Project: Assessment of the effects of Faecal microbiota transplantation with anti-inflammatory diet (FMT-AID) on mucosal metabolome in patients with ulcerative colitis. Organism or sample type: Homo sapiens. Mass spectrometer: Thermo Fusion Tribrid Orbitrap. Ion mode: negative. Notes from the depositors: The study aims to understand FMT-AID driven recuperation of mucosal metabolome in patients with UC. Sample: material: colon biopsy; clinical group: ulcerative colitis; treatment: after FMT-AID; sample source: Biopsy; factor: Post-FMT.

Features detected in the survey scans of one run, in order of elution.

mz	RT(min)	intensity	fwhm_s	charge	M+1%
407.0450	5.40	2.1e4	7	-	-
469.0156	5.40	1.8e4	7	-	-
351.0135	5.40	1.6e4	7	-	-
461.1656	5.40	1.6e4	7	-	-
303.0964	5.40	1.5e4	7	-	-
668.0959	5.40	9.6e3	43	-	-
343.1989	5.40	6.7e3	20	-	-
583.3604	5.43	3.3e4	7	-	-
456.2103	5.43	2.8e4	7	-	-
395.1575	5.43	9.4e3	7	-	-
208.9340	5.43	6.7e3	20	-	-
196.9856	5.46	2.8e4	149	-	-
366.1672	5.46	1.8e4	7	-	-
261.1280	5.46	1.7e4	9	-	-
258.1461	5.46	1.2e4	9	-	-
259.0760	5.49	5.8e4	11	-	-
265.1195	5.49	4.0e4	9	-	-
146.9232	5.49	2.7e4	14	-	-
272.1618	5.49	2.6e4	11	-	-
281.1065	5.49	2.0e4	7	-	-
532.2027	5.49	1.7e4	7	-	-
469.2418	5.49	1.3e4	7	-	-
89.0261	5.49	1.2e4	12	-	-
308.1254	5.49	9.4e3	9	-	-
114.0559	5.49	7.2e3	37	-	-
240.9942	5.52	8.6e4	7	-	-
400.1979	5.52	7.3e4	9	1	25
541.2995	5.52	7.3e4	9	1	28
227.1038	5.52	4.9e4	9	-	-
295.1277	5.52	4.0e4	14	-	-
732.2885	5.52	3.0e4	7	-	-
513.3408	5.52	2.5e4	9	-	-
530.1000	5.52	2.0e4	20	-	-
502.2158	5.52	1.8e4	9	-	-
536.3069	5.52	1.5e4	7	-	-
513.2681	5.52	1.3e4	7	-	-
328.1881	5.52	1.3e4	12	-	-
264.0125	5.52	1.1e4	339	-	-
219.0511	5.55	7.3e4	14	-	-
330.1673	5.55	3.7e4	25	-	-
633.2896	5.55	2.4e4	7	-	-
127.0399	5.55	2.1e4	99	-	-
219.0875	5.55	2.1e4	9	-	-
544.2265	5.55	2.0e4	9	-	-
156.0665	5.55	2.0e4	421	-	-
315.0965	5.55	1.4e4	7	-	-
302.1359	5.55	1.3e4	16	-	-
497.5691	5.55	7.2e3	12	-	-
231.8714	5.55	7.0e3	14	-	-
100.0038	5.55	5.8e3	14	-	-
526.1617	5.58	7.0e4	7	-	-
293.1509	5.58	2.5e4	12	-	-
208.0616	5.58	1.7e4	9	-	-
412.2204	5.58	1.5e4	14	-	-
699.3800	5.58	1.4e4	7	-	-
315.1676	5.58	1.0e4	11	-	-
162.9337	5.58	9.8e3	36	-	-
433.1942	5.58	9.5e3	9	-	-
460.2053	5.58	9.3e3	23	-	-
375.1888	5.58	9.0e3	7	-	-
456.1756	5.61	6.2e4	9	-	-
279.0988	5.61	4.9e4	9	-	-
91.0130	5.61	4.4e4	18	-	-
387.1888	5.61	4.0e4	20	-	-
374.1571	5.61	3.8e4	9	-	-
302.1724	5.61	2.1e4	11	-	-
474.2208	5.61	1.7e4	21	-	-
357.0984	5.61	9.0e3	16	-	-
394.1623	5.61	8.9e3	7	-	-
275.0321	5.64	8.6e4	11	-	-
142.0508	5.64	5.3e4	28	-	-
320.0124	5.64	3.9e4	11	-	-
148.0436	5.64	3.1e4	11	-	-
388.1728	5.64	3.1e4	11	-	-
289.9798	5.64	2.7e4	11	-	-
326.0294	5.64	2.7e4	11	-	-
442.2310	5.64	2.3e4	11	-	-
161.0818	5.64	1.6e4	14	-	-
562.1902	5.64	1.5e4	7	-	-
403.1838	5.64	1.4e4	27	-	-
99.0450	5.64	1.1e4	359	-	-
458.2259	5.64	1.1e4	36	-	-
248.0131	5.64	1.0e4	7	-	-
334.9770	5.64	8.8e3	7	-	-
113.0606	5.64	8.1e3	92	-	-
116.9424	5.64	7.8e3	16	-	-
118.0508	5.64	7.7e3	76	-	-
430.2310	5.67	1.1e4	7	-	-
529.2631	5.67	1.1e4	7	-	-
112.9722	5.67	9.0e3	28	-	-
668.0958	5.67	8.6e3	44	-	-
189.0768	5.67	8.0e3	7	-	-
174.9605	5.67	7.7e3	137	-	-
172.0615	5.67	5.9e3	23	-	-
291.0989	5.70	8.5e4	9	-	-
427.2201	5.70	3.3e4	7	-	-
444.2103	5.70	2.3e4	12	-	-
261.1247	5.70	2.2e4	9	-	-
571.2737	5.70	1.4e4	7	-	-
419.1573	5.70	1.3e4	7	-	-
